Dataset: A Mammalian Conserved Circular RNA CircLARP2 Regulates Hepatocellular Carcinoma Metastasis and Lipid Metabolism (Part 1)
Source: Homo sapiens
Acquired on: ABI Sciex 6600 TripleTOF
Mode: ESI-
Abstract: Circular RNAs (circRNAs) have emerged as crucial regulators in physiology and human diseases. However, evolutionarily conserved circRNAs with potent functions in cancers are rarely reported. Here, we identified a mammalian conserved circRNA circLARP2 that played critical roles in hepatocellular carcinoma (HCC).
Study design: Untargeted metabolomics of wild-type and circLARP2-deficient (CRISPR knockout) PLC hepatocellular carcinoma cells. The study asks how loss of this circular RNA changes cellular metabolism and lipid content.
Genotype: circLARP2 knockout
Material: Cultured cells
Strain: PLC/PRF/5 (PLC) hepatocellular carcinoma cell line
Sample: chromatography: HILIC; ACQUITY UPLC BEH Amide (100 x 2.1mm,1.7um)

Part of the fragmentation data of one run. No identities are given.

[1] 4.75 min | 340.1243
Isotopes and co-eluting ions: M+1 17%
strong (>30%): 128.037
medium (5-30%): 59.013 89.022
weak (<5%): 71.015

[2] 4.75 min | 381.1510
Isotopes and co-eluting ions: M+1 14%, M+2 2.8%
strong (>30%): 128.036
medium (5-30%): 59.014 100.038 101.026 119.037 160.057

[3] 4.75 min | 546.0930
strong (>30%): 128.036
medium (5-30%): 148.045 160.061 347.056 347.074

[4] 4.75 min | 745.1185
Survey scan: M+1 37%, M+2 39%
strong (>30%): 148.046 347.066
medium (5-30%): 128.025 150.041 156.986 156.995 160.053 254.965 343.107 352.852 352.936 359.076 450.841

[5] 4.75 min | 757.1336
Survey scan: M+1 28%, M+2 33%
strong (>30%): 128.037 160.059 258.041 359.082
medium (5-30%): 148.053 254.956 288.044 347.053 352.947 360.078 361.082 361.928 461.917 560.994 667.344 667.405 697.385

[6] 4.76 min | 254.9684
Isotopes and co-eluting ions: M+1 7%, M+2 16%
strong (>30%): 59.017

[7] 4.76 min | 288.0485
strong (>30%): 59.015 89.026 128.033
weak (<5%): 43.017

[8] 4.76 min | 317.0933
strong (>30%): 46.997 128.036 130.089 148.041
medium (5-30%): 59.011 61.016 74.023 89.025 100.038 118.042 130.048 156.980 157.075 160.057 173.014 216.997 225.993

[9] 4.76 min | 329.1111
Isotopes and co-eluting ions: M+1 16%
strong (>30%): 128.034 130.089

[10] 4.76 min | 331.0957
strong (>30%): 128.036 130.085
medium (5-30%): 46.995 100.042 148.043
weak (<5%): 59.010

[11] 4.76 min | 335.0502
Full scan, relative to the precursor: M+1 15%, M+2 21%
strong (>30%): 46.997 128.039 148.043
medium (5-30%): 100.040 275.040

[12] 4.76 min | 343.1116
strong (>30%): 128.034
medium (5-30%): 46.995 59.014 141.016 148.041
